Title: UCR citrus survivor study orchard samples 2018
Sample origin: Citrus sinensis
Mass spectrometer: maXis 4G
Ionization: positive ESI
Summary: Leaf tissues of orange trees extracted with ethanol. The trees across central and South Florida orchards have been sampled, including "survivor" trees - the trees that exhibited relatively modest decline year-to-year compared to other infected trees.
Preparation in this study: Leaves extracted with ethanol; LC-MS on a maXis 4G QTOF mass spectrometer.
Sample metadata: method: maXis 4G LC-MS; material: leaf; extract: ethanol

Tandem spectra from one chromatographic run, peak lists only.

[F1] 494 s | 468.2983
468.2978 (999), 177.1091 (46), 465.7904 (35), 199.1219 (35), 466.2766 (33), 243.0942 (32), 262.0685 (32), 466.3324 (32), 327.2153 (31), 431.2656 (31), 272.2453 (28), 465.2571 (27), 89.0603 (26), 229.0832 (25), 199.0926 (25), 133.0946 (23), 140.0684 (22), 311.1342 (22), 166.0915 (22), 241.1858 (22), 348.1538 (22), 427.0758 (21)

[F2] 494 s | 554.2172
554.2168 (999), 310.1076 (305), 338.1024 (226), 551.3593 (212), 327.1556 (192), 271.0954 (126), 328.1637 (106), 379.2663 (104), 552.3618 (91), 536.2100 (83), 340.1127 (75), 266.1554 (72), 267.0587 (66), 297.0613 (65), 229.0802 (63), 286.0655 (63), 257.0806 (58), 245.0819 (52), 268.1669 (51), 280.0644 (51), 339.1024 (51), 107.0839 (47)

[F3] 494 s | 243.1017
189.0544 (999), 243.1044 (878), 131.0485 (383), 159.0349 (216), 210.0724 (188), 177.0430 (175), 182.0403 (167), 201.0572 (148), 133.1020 (136), 132.0529 (116), 191.0429 (113), 218.0775 (92), 175.0379 (85), 173.0582 (83), 190.0577 (78), 176.0458 (75), 91.0549 (73), 133.0555 (72), 212.0804 (67), 228.0702 (67), 141.0235 (60), 222.0796 (60)

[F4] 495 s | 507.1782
265.0838 (999), 507.1812 (638), 266.1539 (207), 266.0858 (127), 281.0798 (114), 196.1124 (70), 181.0894 (63), 251.0682 (63), 243.1000 (38), 121.1008 (30), 252.0726 (30), 505.3167 (29), 299.0897 (27), 229.0849 (24)

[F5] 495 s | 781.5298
781.5287 (999), 523.3379 (40), 266.1530 (23), 196.1136 (18), 524.3442 (12), 777.5776 (11), 148.9991 (11), 224.1061 (9), 265.0841 (6), 284.1635 (5), 238.1612 (5), 245.1314 (5), 485.2619 (5)

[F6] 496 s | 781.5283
781.5299 (999), 523.3421 (102), 196.1131 (33), 524.3455 (24), 266.1571 (23), 181.0899 (12), 777.5888 (11), 238.9982 (10), 238.1600 (8), 525.3397 (8), 210.1286 (7), 213.0528 (7), 168.0797 (7), 778.5875 (7), 177.1107 (7), 437.2929 (7), 485.2611 (6), 441.2168 (6), 285.1670 (6), 284.1609 (6), 142.0615 (6), 229.0872 (6)

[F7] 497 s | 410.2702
410.2713 (999), 180.0657 (656), 164.0715 (192), 121.0308 (168), 86.0246 (89), 248.1295 (86), 181.0688 (52), 229.0892 (42), 293.1712 (37), 104.0426 (33), 107.0501 (33), 357.1420 (32), 96.0802 (31), 121.1011 (31), 255.0644 (30), 329.1414 (30), 83.0906 (30), 104.8557 (30), 180.0334 (29), 349.2737 (27), 186.0474 (27), 217.1142 (27)

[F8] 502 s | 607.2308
607.2295 (999), 365.1365 (639), 349.1422 (246), 347.2584 (161), 366.1398 (115), 505.1664 (100), 605.4261 (71), 350.1440 (52), 348.2580 (50), 189.0578 (34), 346.2442 (30), 281.0831 (29), 506.1759 (28), 125.0571 (22), 324.1220 (19), 175.0718 (19), 471.1998 (18), 475.2100 (17), 338.1118 (16), 563.2347 (14), 339.1184 (14), 572.2722 (14)

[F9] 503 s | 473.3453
473.3423 (999), 245.0828 (106), 471.2690 (92), 229.0846 (64), 455.3269 (57), 245.1179 (55), 159.1143 (54), 139.0751 (53), 189.0543 (53), 241.0890 (50), 133.0999 (49), 453.3323 (42), 161.1261 (40), 208.1371 (36), 303.0588 (36), 203.0539 (35), 216.9284 (35), 279.1986 (35), 321.0887 (34), 217.9604 (33), 445.1826 (31), 243.0532 (29)

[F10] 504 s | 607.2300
607.2318 (999), 365.1368 (532), 349.1417 (304), 366.1404 (112), 347.2582 (93), 350.1434 (61), 345.2379 (44), 346.2426 (43), 505.1632 (41), 189.0521 (36), 351.2518 (34), 386.1067 (29), 348.2635 (24), 281.0795 (23), 125.0582 (20), 367.1438 (19), 506.1598 (19), 351.1440 (17), 131.0502 (17), 547.2360 (16), 175.0712 (15), 95.0880 (15)

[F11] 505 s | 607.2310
365.1363 (999), 607.2307 (816), 349.1404 (348), 351.2555 (131), 366.1378 (108), 350.1451 (71), 505.1643 (65), 345.2408 (51), 125.0570 (48), 486.1561 (47), 282.0861 (44), 346.2442 (43), 189.0537 (41), 311.2365 (36), 367.1390 (27), 296.0425 (27), 605.2451 (27), 547.2337 (27), 324.1254 (25), 467.1779 (24), 548.4385 (24), 348.2681 (23)

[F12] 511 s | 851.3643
851.3698 (999), 591.2612 (605), 531.2390 (366), 593.3796 (350), 485.2371 (246), 559.2302 (240), 592.2618 (238), 621.2380 (148), 593.2599 (144), 515.2408 (135), 523.1703 (132), 213.0542 (128), 560.2385 (120), 849.3144 (117), 486.2402 (113), 595.3943 (113), 807.9923 (111), 487.2486 (100), 607.2573 (97), 459.2183 (96), 594.3803 (83), 281.0731 (78)

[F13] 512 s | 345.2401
345.2439 (999), 243.1709 (368), 125.0604 (226), 183.1009 (170), 259.0984 (157), 81.0316 (150), 123.1175 (150), 343.2233 (141), 133.0978 (137), 141.0260 (113), 311.1808 (109), 265.1193 (100), 287.1476 (100), 343.0924 (100), 324.7034 (91), 332.1776 (91), 123.0465 (89), 109.0977 (87), 97.0945 (85), 292.0973 (83), 167.9429 (81), 181.1603 (81)

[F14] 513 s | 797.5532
445.2929 (999), 446.2946 (339), 343.2243 (284), 375.2509 (265), 285.1812 (130), 161.1317 (104), 125.0557 (94), 795.5374 (74), 376.2551 (72), 447.2949 (63), 241.1568 (56), 201.1656 (46), 344.2260 (46), 286.1828 (38), 229.0824 (27), 133.0981 (25), 678.2560 (22), 623.2620 (21), 189.0545 (21)

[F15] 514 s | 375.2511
375.2522 (999), 195.1262 (82), 251.0755 (72), 346.1635 (70), 288.1676 (69), 134.1031 (63), 259.1013 (57), 157.0899 (51), 202.1277 (51), 123.1178 (50), 311.3088 (50), 82.0727 (46), 95.0872 (46), 193.1182 (46), 237.1240 (45), 239.0937 (45), 357.2055 (45), 147.1156 (43), 179.0424 (43), 303.2664 (43), 355.1202 (43), 373.1881 (43)

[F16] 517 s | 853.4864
595.3970 (999), 596.3992 (273), 493.3288 (141), 494.3282 (63), 597.4054 (56), 613.3984 (48), 281.0800 (44), 283.1120 (23), 607.2544 (22)

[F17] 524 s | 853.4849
595.3967 (999), 596.4014 (390), 493.3284 (108), 597.4032 (82), 494.3299 (39), 613.4146 (26), 808.0019 (25), 213.0565 (24), 281.0797 (23), 851.3594 (20)

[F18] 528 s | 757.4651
403.1885 (999), 377.2661 (611), 404.1935 (259), 378.2713 (110), 381.2057 (48), 409.1846 (33), 379.2669 (32), 577.8220 (24), 577.3196 (22), 405.1878 (22)

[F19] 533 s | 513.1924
513.1926 (999), 411.1231 (265), 259.0435 (160), 245.0801 (153), 227.0697 (142), 412.1282 (89), 260.0436 (59), 251.0704 (56), 175.0389 (47), 225.0522 (38), 201.0556 (28), 228.0780 (26), 329.1374 (25), 226.0629 (25), 413.1276 (21), 215.0695 (20), 261.0398 (18), 281.0814 (18), 199.0733 (18), 285.1126 (18), 510.2828 (18), 197.0589 (17)

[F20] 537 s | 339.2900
339.2923 (999), 109.1018 (119), 337.1067 (117), 135.1174 (111), 83.0884 (109), 281.0818 (105), 315.1055 (78), 243.1739 (74), 140.1670 (61), 173.1373 (57), 183.0641 (57), 305.0931 (57), 85.0630 (55), 99.0820 (55), 171.0826 (55), 81.0694 (51), 161.0735 (51), 128.0943 (50), 219.1750 (50), 271.0586 (49), 167.1499 (47), 296.0821 (47)

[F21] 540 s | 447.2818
183.0402 (999), 155.0082 (648), 151.0736 (503), 431.3520 (376), 445.2854 (256), 98.9841 (234), 430.3496 (234), 165.0916 (212), 197.0752 (187), 255.2002 (171), 199.0635 (164), 281.0553 (142), 107.0894 (139), 130.0283 (139), 163.1477 (136), 206.9983 (133), 298.0654 (133), 146.1007 (126), 184.0499 (126), 168.9847 (123), 333.0935 (123), 89.0609 (120)

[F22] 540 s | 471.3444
471.3457 (999), 189.0543 (79), 469.2455 (79), 469.2987 (79), 252.1791 (77), 123.0423 (74), 321.2747 (74), 358.2028 (74), 91.0536 (64), 121.1002 (64), 201.0560 (64), 405.1716 (54), 180.9450 (53), 209.0779 (52), 249.1525 (50), 414.2296 (50), 453.3034 (50), 245.1170 (49), 230.0979 (48), 97.1003 (44), 269.0783 (44), 135.1241 (43)

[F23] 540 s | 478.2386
250.1596 (999), 478.2397 (778), 251.1614 (209), 251.0689 (132), 235.1362 (118), 234.1276 (113), 422.1743 (109), 316.2081 (105), 220.1119 (99), 213.0526 (64), 317.2104 (43), 236.1394 (33), 195.1057 (27), 239.0697 (26), 252.0697 (26), 356.1242 (24), 229.0853 (24), 206.0959 (23), 423.1788 (23), 223.0634 (22), 196.1140 (21)

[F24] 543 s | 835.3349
835.3334 (999), 213.0553 (838), 607.2574 (639), 608.2629 (488), 547.2338 (204), 548.2382 (165), 475.2102 (162), 609.2659 (148), 535.2307 (122), 214.0563 (102), 447.2207 (87), 185.0588 (75), 476.2198 (71), 503.2096 (71), 575.2281 (66), 536.2388 (55), 549.2543 (55), 503.2432 (55), 610.2734 (51), 323.1036 (51), 460.2224 (48), 519.2319 (43)

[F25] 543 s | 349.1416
349.1433 (999), 347.2554 (206), 204.1067 (142), 164.1035 (116), 109.1005 (85), 79.0532 (77), 81.0691 (75), 195.1096 (69), 179.1402 (59), 315.2356 (59), 105.0319 (55), 329.1833 (44), 347.1801 (42), 333.2480 (36), 245.1151 (35), 302.0372 (31), 128.9894 (31), 269.2272 (31), 135.0831 (29), 173.1077 (28), 293.7330 (28), 237.1150 (27)

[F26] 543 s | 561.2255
561.2256 (999), 265.0845 (213), 397.0698 (102), 493.1602 (72), 477.1291 (68), 291.0990 (52), 398.0711 (44), 306.1246 (40), 292.1011 (32), 478.1361 (32), 305.1190 (29), 251.0713 (27), 229.0870 (25), 266.0877 (25), 559.3062 (23), 307.1530 (21), 303.1111 (20), 319.1271 (20), 559.4017 (20), 290.1615 (19), 558.4034 (19), 225.0541 (18)

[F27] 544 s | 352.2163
352.2153 (999), 204.1099 (551), 195.1024 (514), 350.1418 (227), 186.1014 (188), 213.1139 (135), 81.0715 (131), 110.9743 (127), 107.0853 (116), 343.2121 (103), 347.2061 (89), 196.1038 (84), 186.0517 (78), 205.1152 (78), 333.2422 (75), 95.0863 (73), 232.1203 (72), 109.1004 (68), 131.0845 (65), 177.0930 (65), 241.1283 (61), 190.1074 (58)

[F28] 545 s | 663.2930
663.2944 (999), 335.1275 (77), 403.1857 (74), 661.4186 (65), 660.4248 (65), 334.1187 (56), 267.0629 (44), 536.1769 (43), 535.1733 (43), 259.0936 (40), 265.0801 (34), 345.2349 (34), 313.2771 (34), 268.0656 (32), 271.0889 (31), 594.2535 (31), 313.2166 (29), 523.1643 (28), 405.2543 (27), 205.0655 (26), 328.1893 (25), 594.2133 (25)

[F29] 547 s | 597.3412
217.1215 (999), 315.1601 (509), 218.1264 (498), 357.1701 (317), 386.2034 (280), 597.3370 (279), 387.2121 (229), 345.2446 (159), 311.1862 (153), 397.2432 (148), 397.2188 (139), 311.1226 (133), 149.1312 (120), 265.0794 (118), 161.1292 (115), 358.1687 (113), 203.0713 (111), 243.0606 (111), 256.0885 (110), 521.2717 (110), 367.1831 (108), 398.2394 (108)

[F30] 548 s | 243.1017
243.1031 (999), 189.0556 (866), 131.0489 (754), 201.0558 (280), 175.0415 (229), 190.0625 (203), 187.0345 (199), 161.0602 (194), 159.0453 (186), 227.0692 (131), 212.0787 (100), 219.0757 (90), 203.0719 (87), 132.0624 (85), 147.0465 (85), 180.0509 (85), 117.0719 (83), 130.0779 (83), 189.0137 (79), 174.0688 (76), 134.0398 (74), 157.0689 (70)

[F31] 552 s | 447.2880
404.1906 (999), 181.0835 (809), 335.1258 (682), 343.2245 (540), 403.1903 (526), 336.1300 (460), 334.1188 (207), 183.0406 (172), 405.1913 (139), 445.2901 (137), 344.2287 (108), 155.0092 (102), 133.1028 (99), 319.0947 (84), 182.0852 (77), 229.0859 (70), 98.9845 (69), 305.0800 (68), 313.1423 (68), 246.0886 (65), 336.0947 (64), 300.0845 (55)

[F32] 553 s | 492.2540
250.1601 (999), 251.1632 (219), 234.1265 (207), 235.1341 (204), 220.1116 (167), 196.1122 (119), 181.0895 (51), 455.2204 (39), 195.1041 (37), 252.1750 (35), 218.0988 (35), 313.1414 (35), 168.0813 (34), 221.1149 (32), 205.0871 (27), 182.0965 (25), 370.1452 (25), 189.0474 (25), 197.1198 (22)

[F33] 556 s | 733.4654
403.1898 (999), 335.1243 (460), 404.1928 (425), 334.1213 (183), 353.2645 (137), 731.4342 (100), 336.1292 (68), 350.1460 (68), 354.2669 (47), 319.0903 (46), 349.1436 (44), 405.1915 (35), 313.2012 (29), 331.2111 (29), 455.2343 (23), 731.3589 (22), 260.2364 (21)

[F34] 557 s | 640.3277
166.0497 (999), 396.2543 (953), 203.0716 (922), 640.3285 (713), 397.2574 (309), 175.0381 (232), 121.0284 (180), 150.0549 (177), 328.1906 (149), 204.0740 (118), 234.1099 (116), 167.0549 (95), 187.0397 (91), 163.1479 (64), 161.1339 (62), 245.0796 (60), 398.2636 (48), 107.0874 (48), 637.3068 (39), 151.0616 (38), 329.1928 (35), 122.0604 (34)

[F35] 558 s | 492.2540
250.1597 (999), 251.1630 (172), 234.1273 (153), 235.1342 (119), 220.1110 (108), 252.1759 (74), 205.0882 (29), 196.1093 (27), 208.1118 (25), 221.1136 (22), 206.0951 (20)

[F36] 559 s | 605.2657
605.2657 (999), 338.1025 (748), 349.1416 (727), 587.2537 (363), 310.1056 (326), 345.2427 (259), 339.1048 (252), 588.2501 (175), 310.0689 (118), 340.1168 (117), 350.1451 (110), 250.1582 (100), 233.1205 (80), 81.0309 (77), 379.2823 (69), 341.1270 (68), 243.1687 (64), 125.0562 (63), 249.1497 (58), 390.1309 (58), 167.1055 (53), 196.1222 (51)

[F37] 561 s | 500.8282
500.8278 (999), 430.2881 (38), 317.2049 (38), 373.7522 (34), 486.8307 (30), 487.3353 (24), 401.7762 (23), 430.7890 (23), 345.2371 (16), 374.2461 (16), 387.7401 (15), 435.2808 (14), 227.1211 (14), 288.6933 (12), 491.8210 (10), 387.2423 (10), 288.1661 (9), 252.1493 (9), 261.1617 (9), 402.2806 (9), 330.7081 (8), 344.6970 (8)

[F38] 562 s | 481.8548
86.0963 (999), 199.1790 (230), 227.1747 (187), 252.1765 (104), 340.2592 (84), 87.0983 (70), 196.1111 (68), 368.7731 (63), 397.2775 (63), 284.2015 (61), 295.2393 (57), 465.3414 (56), 479.3554 (56), 251.0657 (47), 267.2422 (47), 171.1124 (46), 480.2484 (39), 425.3093 (36), 352.2551 (36), 453.3532 (33), 154.1615 (31), 239.1707 (30)

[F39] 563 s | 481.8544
86.0967 (999), 227.1749 (335), 199.1815 (181), 479.3439 (181), 480.3531 (111), 284.1958 (101), 397.2813 (100), 251.0704 (81), 267.2410 (78), 200.1851 (63), 295.2371 (58), 189.0553 (57), 237.1599 (55), 369.2878 (47), 87.1036 (41), 143.1173 (40), 425.3035 (37), 285.1967 (37), 171.1124 (36), 296.2452 (36), 154.1597 (34), 476.4091 (32)

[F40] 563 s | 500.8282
500.8282 (999), 498.3946 (263), 430.2891 (42), 317.2016 (30), 373.7447 (19), 288.6878 (18), 486.8270 (18), 201.1637 (17), 374.2432 (15), 330.1896 (14), 350.2216 (14), 255.1542 (13), 401.7756 (13), 215.1826 (12), 331.2035 (12), 387.7402 (12), 435.2810 (11), 435.7860 (11), 121.1032 (11), 115.0546 (11), 499.2534 (10), 159.1228 (10)

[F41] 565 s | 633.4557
633.4522 (999), 631.2661 (153), 500.8370 (151), 403.1901 (89), 309.0522 (83), 177.0581 (82), 631.3235 (82), 158.1144 (80), 502.8055 (77), 181.0836 (75), 505.3488 (75), 400.1664 (72), 501.3289 (69), 631.4310 (69), 335.1377 (68), 109.1008 (63), 123.0389 (63), 181.1134 (63), 233.1192 (63), 381.2788 (63), 175.0718 (62), 630.5199 (62)

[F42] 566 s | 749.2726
749.2737 (999), 507.1780 (603), 265.0831 (500), 508.1819 (184), 509.1795 (59), 266.0889 (51), 422.3284 (26), 229.0848 (24), 119.0867 (23), 189.0594 (20), 679.4551 (17), 237.1022 (16), 370.1460 (15), 747.4512 (15), 267.0579 (14), 507.0623 (14), 493.3354 (14), 381.2465 (13), 109.1018 (13), 464.0811 (13), 196.1126 (12), 255.0985 (12)

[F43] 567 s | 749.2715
507.1805 (999), 749.2735 (994), 265.0833 (704), 508.1812 (201), 266.0885 (82), 509.1839 (58), 209.0878 (40), 321.2111 (40), 731.5476 (29), 337.2021 (28), 747.4715 (28), 306.2827 (27), 422.2982 (27), 745.4590 (26), 375.2766 (26), 744.4172 (24), 267.0902 (23), 402.2626 (22), 521.1902 (22), 139.1165 (22), 228.0811 (21), 423.2374 (21)

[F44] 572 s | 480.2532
252.1741 (999), 424.1936 (397), 196.1132 (350), 251.0684 (348), 480.2572 (340), 253.1766 (299), 425.1927 (228), 181.0885 (200), 198.1269 (193), 353.3104 (143), 168.0816 (130), 184.1126 (127), 121.1034 (121), 197.1167 (119), 213.0530 (110), 252.1391 (107), 269.0821 (105), 180.0795 (103), 259.0962 (93), 318.2191 (86), 477.3227 (86), 252.0682 (83)

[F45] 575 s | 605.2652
605.2644 (999), 338.1023 (804), 310.1065 (438), 349.1421 (308), 339.1072 (248), 587.2545 (211), 250.1588 (184), 588.2637 (145), 311.1065 (137), 340.1198 (135), 603.4449 (111), 345.2417 (84), 249.1563 (57), 234.1268 (57), 251.1597 (49), 312.1171 (47), 547.2230 (46), 201.0500 (45), 281.0851 (44), 322.1079 (44), 281.0623 (43), 338.0623 (43)

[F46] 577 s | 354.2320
354.2318 (999), 205.1145 (114), 196.1110 (92), 335.2604 (42), 317.2495 (36), 336.2589 (29), 121.1005 (28), 219.1090 (28), 121.0669 (27), 110.9736 (25), 165.1105 (25), 95.0844 (24), 321.1057 (20), 349.1998 (20), 78.0048 (19), 305.1763 (19), 207.1812 (18), 303.2005 (18), 331.2986 (18), 111.0844 (18), 100.8872 (17), 281.1115 (17)

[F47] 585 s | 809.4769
427.2258 (999), 405.2431 (578), 403.1898 (519), 189.0559 (442), 255.1019 (370), 428.2299 (285), 269.1178 (186), 406.2475 (170), 404.1921 (140), 203.0726 (84), 243.1076 (63), 281.1198 (63), 429.2317 (59), 163.1484 (59), 335.1266 (54), 199.0388 (53), 229.0883 (43), 187.0388 (41), 107.0847 (39), 256.1050 (38), 215.0717 (37), 293.1155 (37)

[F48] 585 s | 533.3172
250.1597 (999), 234.1286 (231), 251.1649 (191), 235.1349 (171), 220.1122 (109), 252.1634 (37), 533.3147 (32), 194.0970 (26), 445.2595 (26), 195.1011 (21)

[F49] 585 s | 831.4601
427.2250 (999), 428.2286 (262), 829.5087 (146), 429.2299 (50)

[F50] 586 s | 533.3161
250.1591 (999), 251.1630 (258), 234.1268 (248), 235.1351 (240), 220.1131 (118), 252.1678 (81), 236.1396 (61), 221.1115 (59), 205.0887 (49), 531.2656 (37), 181.0880 (35), 194.0947 (29), 533.3096 (29), 259.1018 (28), 208.1133 (26), 446.2688 (23), 143.0730 (23), 258.0793 (23), 250.2320 (23), 263.1281 (21), 297.1403 (21), 180.0802 (20)

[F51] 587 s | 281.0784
281.0805 (999), 95.0862 (147), 111.0815 (129), 109.0985 (124), 81.0692 (101), 125.1353 (95), 85.1014 (90), 233.9383 (83), 247.2489 (79), 184.1705 (77), 111.0417 (74), 141.0277 (74), 218.0333 (70), 123.0484 (68), 153.0649 (65), 159.0350 (65), 221.1230 (65), 266.2573 (63), 215.0635 (61), 265.2440 (61), 263.1262 (54), 255.0639 (52)

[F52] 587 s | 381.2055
313.1430 (999), 381.2088 (523), 271.0959 (264), 257.0804 (263), 314.1422 (166), 229.0509 (110), 229.0831 (92), 379.2788 (80), 297.1043 (77), 283.0943 (70), 215.0382 (69), 321.1728 (66), 228.0672 (65), 108.0932 (62), 173.0933 (60), 379.0691 (60), 365.2806 (56), 123.0579 (50), 193.0999 (50), 259.1765 (50), 315.1686 (50), 337.3019 (50)

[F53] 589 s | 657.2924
611.2542 (999), 427.2263 (525), 657.2912 (505), 613.3063 (364), 481.2260 (278), 423.2090 (265), 612.2579 (251), 428.2256 (230), 451.2501 (216), 523.2339 (184), 524.2347 (160), 614.3057 (160), 451.2155 (154), 583.2534 (142), 223.1259 (140), 509.2100 (140), 525.2746 (117), 497.2517 (114), 480.2403 (111), 453.2263 (110), 511.2398 (110), 567.2512 (105)

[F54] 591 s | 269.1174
189.0553 (999), 269.1208 (722), 131.0513 (353), 159.0427 (176), 199.0386 (121), 132.9894 (77), 254.1083 (76), 177.0569 (69), 212.1162 (69), 189.0299 (67), 233.1668 (61), 247.2364 (60), 213.0566 (51), 188.0455 (50), 230.0861 (49), 175.0289 (47), 239.0732 (46), 142.0720 (44), 208.0960 (44), 239.1063 (44), 115.0532 (43), 127.0539 (43)

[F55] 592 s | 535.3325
252.1755 (999), 196.1123 (205), 253.1792 (185), 181.0889 (89), 168.0815 (34), 197.1151 (34), 184.1118 (31), 447.2785 (31), 180.0818 (25), 254.1849 (23)

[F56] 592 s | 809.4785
269.1163 (999), 255.1037 (900), 405.2415 (837), 189.0530 (790), 403.1936 (511), 427.2229 (511), 163.1516 (433), 335.1284 (375), 229.0852 (357), 259.0917 (320), 405.3442 (311), 135.1174 (253), 603.8721 (218), 335.2499 (206), 257.1125 (203), 213.0509 (200), 485.3568 (200), 181.0848 (197), 203.1786 (197), 406.2487 (197), 406.3458 (192), 121.1009 (186)

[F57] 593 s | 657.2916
611.2524 (999), 427.2252 (891), 657.3013 (873), 612.2558 (771), 613.3008 (620), 419.2186 (537), 614.3074 (367), 584.2632 (330), 523.2271 (299), 583.2535 (251), 481.2260 (236), 541.2526 (218), 214.1230 (209), 524.2513 (207), 428.2270 (200), 422.2068 (188), 497.2674 (179), 423.2151 (163), 149.0600 (159), 409.2037 (159), 507.2338 (159), 421.2461 (158)

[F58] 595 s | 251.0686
251.0683 (999), 195.0690 (131), 146.0677 (113), 163.0453 (113), 236.0852 (105), 109.0615 (102), 121.0298 (99), 170.0966 (96), 226.9003 (96), 179.0785 (73), 249.2188 (73)

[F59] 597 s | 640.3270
396.2549 (999), 166.0501 (597), 640.3335 (534), 637.3088 (461), 121.0284 (457), 203.0714 (436), 397.2594 (253), 175.0391 (133), 328.1919 (130), 638.3101 (127), 637.4263 (98), 204.0738 (94), 337.0247 (93), 307.1496 (75), 581.2420 (73), 379.2652 (70), 187.0372 (65), 150.0527 (63), 582.2453 (62), 313.2094 (54), 163.1456 (53), 176.0427 (50)

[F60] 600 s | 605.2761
605.2778 (999), 533.2543 (155), 487.2507 (116), 534.2593 (76), 474.2389 (74), 531.2392 (72), 532.2444 (61), 459.2190 (58), 445.2383 (57), 349.1427 (48), 473.2298 (46), 515.2454 (45), 445.2063 (36), 460.2217 (31), 429.2057 (30), 444.2271 (27), 460.2541 (27), 444.1973 (26), 504.2147 (25), 430.2134 (22), 488.2499 (21), 472.2288 (21)

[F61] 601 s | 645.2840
645.2805 (999), 265.0815 (855), 266.0918 (206), 577.2183 (182), 334.1144 (154), 576.2123 (146), 403.2840 (114), 533.1627 (109), 578.2190 (96), 291.0682 (84), 366.1049 (80), 559.2045 (79), 521.1520 (64), 547.1776 (56), 519.3968 (52), 267.0853 (52), 534.1713 (48), 283.1012 (43), 371.2577 (40), 520.4179 (39), 522.1606 (38), 376.1262 (37)

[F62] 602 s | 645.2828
645.2855 (999), 265.0840 (606), 577.2250 (290), 266.0859 (124), 576.2167 (106), 291.0635 (94), 521.1609 (87), 578.2175 (82), 403.2827 (80), 334.1191 (64), 533.1561 (59), 608.2069 (39), 522.1587 (35), 404.2838 (33), 520.4273 (33), 642.4109 (31), 223.1673 (29), 547.1725 (29), 266.1454 (28), 263.0983 (26), 559.2028 (26), 643.3809 (26)

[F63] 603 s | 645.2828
645.2805 (999), 265.0838 (686), 399.2875 (222), 577.2235 (132), 417.3084 (129), 520.4139 (122), 334.1187 (113), 643.3364 (105), 323.1460 (103), 321.2054 (100), 335.1303 (99), 642.4239 (90), 578.2112 (87), 266.0868 (86), 545.2178 (86), 642.3718 (83), 403.2829 (80), 561.1999 (77), 576.2194 (75), 367.1137 (73), 305.1224 (70), 169.1013 (67)
